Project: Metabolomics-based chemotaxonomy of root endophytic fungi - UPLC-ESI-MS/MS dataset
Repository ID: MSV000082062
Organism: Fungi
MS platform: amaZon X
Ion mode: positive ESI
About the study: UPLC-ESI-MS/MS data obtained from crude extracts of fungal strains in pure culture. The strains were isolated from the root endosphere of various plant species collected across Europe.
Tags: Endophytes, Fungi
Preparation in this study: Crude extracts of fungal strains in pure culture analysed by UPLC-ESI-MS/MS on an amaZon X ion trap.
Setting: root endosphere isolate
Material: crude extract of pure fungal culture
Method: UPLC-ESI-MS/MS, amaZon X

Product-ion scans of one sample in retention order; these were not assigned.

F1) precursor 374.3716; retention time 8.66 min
250.2395 : 2
268.2100 : 4
296.2057 : 12
297.1846 : 2
314.2122 : 100
314.8434 : 1
315.1866 : 22
354.2257 : 2
356.1952 : 3

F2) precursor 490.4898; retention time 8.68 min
188.0757 : 5
234.0116 : 38
257.0143 : 69
316.2361 : 6
333.0545 : 6
348.0980 : 5
374.1646 : 8
394.2446 : 5
410.2464 : 5
412.0489 : 4
430.1797 : 7
431.0719 : 7
454.1737 : 23
455.2407 : 12
457.2711 : 5
458.2461 : 45
459.1927 : 16
459.3957 : 5
471.2414 : 50
472.2731 : 100
473.2509 : 41
474.1593 : 18
474.4317 : 7
474.9032 : 7
480.2020 : 29
480.7418 : 23
481.2388 : 6
481.7281 : 8

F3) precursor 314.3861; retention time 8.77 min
109.0039 : 4
114.1499 : 2
121.0745 : 3
135.0831 : 2
149.0218 : 2
151.0719 : 3
152.9274 : 1
184.9274 : 2
222.2407 : 3
233.2086 : 11
243.0529 : 2
250.1339 : 76
251.1840 : 28
252.9907 : 1
260.8960 : 1
268.1465 : 100
268.3353 : 9
269.1995 : 24
270.2202 : 3
277.1776 : 1
285.9287 : 2
291.7717 : 1
295.0480 : 1
296.1893 : 64
297.2200 : 18

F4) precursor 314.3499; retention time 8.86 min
109.1259 : 1
113.9320 : 2
121.0238 : 2
124.9859 : 2
135.0203 : 2
152.0920 : 1
161.1776 : 1
165.1783 : 1
221.0645 : 3
224.8980 : 2
231.0729 : 2
233.1829 : 8
250.2036 : 59
250.8451 : 2
251.1731 : 10
260.2997 : 1
261.1464 : 3
266.2114 : 3
268.1833 : 100
269.1651 : 4
270.2078 : 5
277.3066 : 3
278.2263 : 2
284.2765 : 1
294.2206 : 13
295.1371 : 5
296.2021 : 90
297.2395 : 5

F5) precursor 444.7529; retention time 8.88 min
286.1852 : 1
303.0220 : 1
314.1924 : 39
315.1776 : 8
330.2315 : 2
332.2249 : 100
332.8214 : 3
333.2122 : 20
333.7257 : 1
334.2178 : 5
386.2070 : 2
425.2680 : 2
426.2681 : 44
427.2617 : 17
428.2511 : 7

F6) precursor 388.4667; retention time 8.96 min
264.2557 : 2
282.2180 : 2
310.2586 : 16
311.2283 : 3
328.2160 : 100
329.2100 : 22
342.2842 : 3
369.1804 : 5
370.1937 : 9
371.1720 : 3

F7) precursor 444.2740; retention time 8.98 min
284.3050 : 2
314.2115 : 8
315.2315 : 4
330.2248 : 100
331.1873 : 19
332.2386 : 22
333.2564 : 5
338.1996 : 1
366.2884 : 4
380.2515 : 3
382.2599 : 2
384.2563 : 9
385.1997 : 3
386.3417 : 1
398.3109 : 14
399.2374 : 3
408.2401 : 2
424.2525 : 35
425.2872 : 13
426.2897 : 29
427.2627 : 11
428.2803 : 3

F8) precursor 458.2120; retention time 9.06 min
184.0384 : 2
282.2632 : 3
300.2054 : 2
300.8675 : 1
310.2522 : 3
314.2902 : 2
328.1937 : 24
329.1958 : 10
332.1799 : 1
344.2769 : 10
345.2888 : 2
346.2321 : 100
347.2287 : 18
349.9631 : 1
403.3342 : 1
411.1999 : 1
413.2122 : 1
421.2186 : 6
422.2540 : 5
423.2258 : 3
438.2600 : 5
439.2158 : 19
440.2933 : 51
440.8712 : 1
441.2958 : 12

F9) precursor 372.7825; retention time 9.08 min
268.2350 : 100
269.2549 : 16
270.1710 : 2
308.1591 : 3
308.3414 : 1
309.2412 : 2
314.1843 : 9
326.1979 : 6
327.2022 : 1
335.1348 : 2
353.1023 : 4
354.2394 : 17
355.1475 : 4

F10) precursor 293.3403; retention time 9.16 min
105.0200 : 4
107.0813 : 5
109.0396 : 26
119.0288 : 6
121.1218 : 6
130.9893 : 4
137.0226 : 96
138.0423 : 4
147.0605 : 11
149.0585 : 5
155.0013 : 7
158.9964 : 4
161.0299 : 5
163.1509 : 8
165.0553 : 65
166.0786 : 4
169.0350 : 5
173.0029 : 9
175.0375 : 4
177.0318 : 5
187.0529 : 8
191.0764 : 8
229.0686 : 4
239.0921 : 13
240.1216 : 4
257.1585 : 21
275.1340 : 100
276.1422 : 19

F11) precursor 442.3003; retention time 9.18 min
257.0941 : 4
265.1385 : 4
267.2118 : 2
279.1192 : 4
284.1493 : 2
299.1611 : 3
301.0446 : 2
309.1234 : 3
312.1553 : 2
316.1431 : 2
329.0742 : 2
330.2249 : 100
331.2039 : 18
352.9956 : 4
371.0536 : 2
378.2393 : 3
384.2585 : 3
387.1456 : 4
397.2891 : 3
398.2142 : 3
405.1918 : 5
406.2256 : 3
409.1281 : 2
422.2232 : 7
423.2399 : 49
424.2376 : 53
425.2355 : 46
426.2502 : 8

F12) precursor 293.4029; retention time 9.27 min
107.0365 : 4
109.0517 : 32
119.0521 : 3
133.1252 : 4
137.0001 : 100
147.0473 : 4
149.1183 : 8
154.9364 : 5
159.0068 : 5
163.0261 : 6
163.1977 : 5
165.0502 : 42
173.0294 : 4
175.1393 : 5
176.9873 : 8
182.9762 : 4
187.0425 : 5
191.0504 : 11
193.1372 : 8
195.0756 : 6
237.1225 : 4
239.1160 : 14
247.1601 : 4
257.1115 : 29
270.9281 : 4
275.0971 : 77
276.1104 : 8
277.1424 : 5

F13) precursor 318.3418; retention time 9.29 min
252.2344 : 3
253.2769 : 1
264.2722 : 3
265.2828 : 7
270.2589 : 4
271.3080 : 1
282.2748 : 55
283.2639 : 12
300.2321 : 100
301.2010 : 17

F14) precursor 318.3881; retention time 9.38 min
109.1018 : 1
211.1847 : 1
252.2324 : 2
252.9697 : 1
264.1407 : 5
265.1732 : 8
266.1527 : 2
270.2306 : 2
271.1755 : 3
272.2093 : 1
282.2344 : 57
283.2961 : 14
300.2487 : 100
300.8999 : 2
301.2582 : 17
302.1994 : 1

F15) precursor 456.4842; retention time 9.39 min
133.1003 : 1
184.0958 : 3
297.1828 : 1
298.2430 : 8
298.3601 : 2
299.2264 : 4
327.2153 : 1
328.1707 : 2
330.2401 : 8
331.1850 : 3
344.2098 : 100
345.2109 : 23
346.2365 : 2
378.1884 : 1
394.2885 : 2
404.3673 : 1
409.1825 : 2
410.2121 : 2
414.1772 : 1
419.0796 : 2
420.1794 : 2
421.2266 : 3
422.2093 : 3
430.8041 : 1
437.1866 : 8
438.2564 : 36
439.2556 : 24
440.2663 : 14

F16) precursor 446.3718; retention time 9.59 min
187.0664 : 4
315.2009 : 2
317.2584 : 2
332.1804 : 2
333.2502 : 3
335.1198 : 2
341.1711 : 13
368.2325 : 5
382.3259 : 5
383.2539 : 2
386.2706 : 4
387.2595 : 2
396.2008 : 2
397.2971 : 9
398.2543 : 3
400.3800 : 3
401.2007 : 2
409.2133 : 3
410.3964 : 4
411.1946 : 3
413.2665 : 2
415.2216 : 3
426.2952 : 18
427.2575 : 23
428.2778 : 100
429.2994 : 30
430.1849 : 2
437.6938 : 6

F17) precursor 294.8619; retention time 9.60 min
109.0093 : 5
119.0245 : 5
121.0647 : 7
123.0784 : 9
133.0889 : 6
137.0095 : 27
142.9282 : 4
146.9606 : 7
149.0737 : 8
157.0182 : 6
165.0403 : 6
167.1036 : 15
172.9981 : 6
174.9744 : 6
188.9422 : 5
190.9600 : 6
193.2421 : 6
214.0298 : 6
221.1309 : 4
241.1298 : 16
247.0441 : 5
258.8952 : 4
259.1660 : 9
264.1602 : 7
265.1501 : 9
275.1353 : 71
276.2000 : 61
277.1333 : 100

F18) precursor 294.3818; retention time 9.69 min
109.0020 : 8
121.0635 : 10
136.9980 : 17
147.0760 : 5
151.0356 : 7
159.1192 : 5
161.0555 : 4
163.1241 : 10
165.0768 : 17
177.0809 : 13
193.1138 : 5
209.0219 : 5
210.0303 : 7
217.0464 : 5
229.2310 : 5
238.0167 : 5
239.1392 : 6
240.1178 : 6
241.0740 : 9
247.0852 : 5
257.1101 : 7
258.0994 : 7
259.1595 : 20
264.2037 : 7
265.0349 : 5
275.1185 : 100
276.2112 : 20
277.1556 : 55

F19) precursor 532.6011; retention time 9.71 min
188.0318 : 7
197.9275 : 8
198.0536 : 3
233.9959 : 33
234.9758 : 6
242.0531 : 2
277.1154 : 3
295.1909 : 8
418.1471 : 2
471.2051 : 3
472.2408 : 100
473.2367 : 30
474.2123 : 4
488.1012 : 3
490.1829 : 6
495.2314 : 4
497.3975 : 4
504.3777 : 2
512.9958 : 3
513.2713 : 8
514.3071 : 16
515.1678 : 6
516.3015 : 10
521.7059 : 3
522.5717 : 3
523.1825 : 3
523.7902 : 3
524.6953 : 3

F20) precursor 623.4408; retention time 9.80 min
222.9989 : 3
277.1071 : 2
295.1307 : 2
351.0255 : 4
369.0816 : 41
370.1251 : 6
423.1300 : 100
424.1639 : 12
425.1192 : 3
441.1242 : 17
442.2417 : 3
468.0246 : 2
477.1699 : 39
478.2223 : 9
495.1535 : 42
496.1871 : 9
508.2609 : 2
532.1006 : 2
551.1251 : 69
552.1635 : 16
553.1322 : 3
569.1278 : 56
570.1803 : 20
571.1850 : 3
604.2109 : 5
606.3226 : 3
614.1160 : 2
621.2975 : 2

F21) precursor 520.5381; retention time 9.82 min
184.0270 : 91
184.9841 : 2
241.0219 : 2
335.9282 : 2
358.7719 : 2
370.1786 : 2
391.3346 : 1
407.0752 : 1
409.2159 : 2
421.0219 : 1
433.2097 : 3
441.2406 : 2
442.3655 : 2
461.0132 : 4
474.0845 : 2
477.2405 : 2
477.7410 : 2
485.3233 : 2
486.2405 : 2
489.3050 : 1
491.1371 : 4
500.1154 : 2
501.0280 : 4
502.2715 : 100
503.3090 : 33
504.2756 : 12
507.2718 : 2
513.2718 : 2

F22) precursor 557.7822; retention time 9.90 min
209.0408 : 16
211.1099 : 10
213.0670 : 7
277.1742 : 9
279.1698 : 20
297.2316 : 10
303.0835 : 8
359.2620 : 7
395.1833 : 8
401.3623 : 18
409.1891 : 14
410.2855 : 7
415.1896 : 8
423.2811 : 15
427.2858 : 15
429.3424 : 9
433.3085 : 12
437.2776 : 12
438.2485 : 9
451.2964 : 8
465.3836 : 8
503.4702 : 15
504.2502 : 9
521.3644 : 100
522.3744 : 27
539.3288 : 88
540.4418 : 32
541.3992 : 7

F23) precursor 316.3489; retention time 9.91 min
111.1072 : 2
250.1627 : 1
252.2272 : 33
253.1968 : 4
254.1853 : 1
268.1527 : 2
270.2257 : 53
271.1814 : 12
296.0785 : 2
297.1324 : 2
298.1902 : 100
299.1954 : 11

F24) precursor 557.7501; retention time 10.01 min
177.0735 : 13
229.9532 : 11
265.1140 : 14
279.1380 : 28
284.0458 : 14
328.0389 : 12
371.2715 : 11
415.1698 : 39
416.1780 : 100
417.1742 : 21
432.2636 : 13
444.2238 : 13
446.3493 : 20
496.1385 : 10
503.3021 : 15
511.2019 : 13
512.2468 : 21
521.4022 : 33
522.3142 : 30
523.3710 : 18
527.1383 : 10
538.1115 : 36
538.3499 : 11
539.2863 : 53
540.2839 : 75
541.2657 : 29
547.1737 : 10
550.2365 : 20

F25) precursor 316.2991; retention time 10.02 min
135.1047 : 2
151.0267 : 3
183.0502 : 1
197.1169 : 2
243.0756 : 4
250.1611 : 6
251.0869 : 4
251.2018 : 2
252.2397 : 26
253.2283 : 4
261.1765 : 6
262.2793 : 6
268.1803 : 22
269.1359 : 3
270.2166 : 59
271.2081 : 9
273.1594 : 5
278.2971 : 1
279.1534 : 82
279.7134 : 2
280.2171 : 8
281.0531 : 1
281.3148 : 2
296.2210 : 32
297.2063 : 9
298.2264 : 100
299.1842 : 8
314.1780 : 2

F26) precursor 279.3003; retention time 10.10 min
109.0797 : 16
121.1164 : 14
123.1068 : 17
135.0262 : 18
137.0846 : 17
145.1136 : 11
147.0924 : 15
149.0676 : 25
151.0387 : 16
161.0412 : 18
163.1196 : 18
165.1093 : 15
167.0650 : 25
173.0477 : 16
177.1050 : 18
179.0865 : 9
181.1108 : 14
187.0773 : 17
195.0521 : 18
201.0738 : 10
209.0976 : 17
219.1282 : 16
221.0586 : 14
223.0768 : 11
243.1276 : 100
244.1715 : 23
261.1539 : 81
262.0745 : 13

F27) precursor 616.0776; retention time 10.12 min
263.0217 : 3
318.2372 : 2
319.1573 : 100
320.1590 : 25
332.0770 : 8
343.0822 : 3
459.1510 : 5
484.1156 : 3
502.1717 : 3
503.7336 : 2
533.2407 : 3
560.9880 : 3
568.3323 : 3
579.2603 : 4
580.4827 : 3
581.3668 : 4
582.3029 : 2
583.5867 : 2
584.1472 : 2
585.3096 : 5
596.3385 : 10
597.3467 : 11
597.8392 : 3
598.2596 : 10
598.5189 : 3
599.3044 : 21
600.2812 : 3
605.2162 : 3

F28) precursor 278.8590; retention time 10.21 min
107.0870 : 28
109.0835 : 24
121.0888 : 41
131.0841 : 20
133.0430 : 16
135.0700 : 62
147.0711 : 34
149.0580 : 69
159.0559 : 22
161.0664 : 64
163.0932 : 51
173.0993 : 21
175.0589 : 32
177.1030 : 19
179.0112 : 15
181.0329 : 17
185.1011 : 25
195.0627 : 27
207.1103 : 26
217.1525 : 27
221.0803 : 41
231.1369 : 32
235.1266 : 19
241.1096 : 84
243.1244 : 46
259.1150 : 100
260.1131 : 33
261.1491 : 47

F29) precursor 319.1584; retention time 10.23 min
110.9909 : 3
132.0320 : 4
135.1157 : 7
163.0962 : 4
205.0981 : 3
217.9624 : 3
234.8656 : 4
246.0997 : 5
252.2395 : 9
253.2336 : 7
254.1452 : 5
255.9283 : 3
257.2469 : 3
265.0521 : 5
270.1910 : 4
271.2341 : 19
275.1066 : 5
282.2650 : 32
283.3170 : 16
289.0293 : 4
290.0631 : 6
293.1260 : 9
298.2098 : 3
299.1820 : 42
300.2227 : 100
301.2238 : 29
302.1097 : 6
316.9964 : 3

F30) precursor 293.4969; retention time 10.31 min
105.0834 : 5
107.1047 : 6
109.0701 : 24
125.0521 : 4
131.0770 : 5
135.0028 : 4
137.0108 : 87
138.0532 : 5
145.0493 : 4
147.0421 : 12
159.0598 : 10
163.0141 : 10
165.0772 : 59
173.0281 : 9
175.0142 : 4
183.0564 : 9
186.9962 : 6
191.1382 : 5
193.0384 : 5
205.0286 : 5
215.0924 : 8
229.1122 : 9
239.1088 : 14
240.0397 : 5
257.1076 : 23
258.0886 : 8
275.0972 : 100
276.1153 : 23
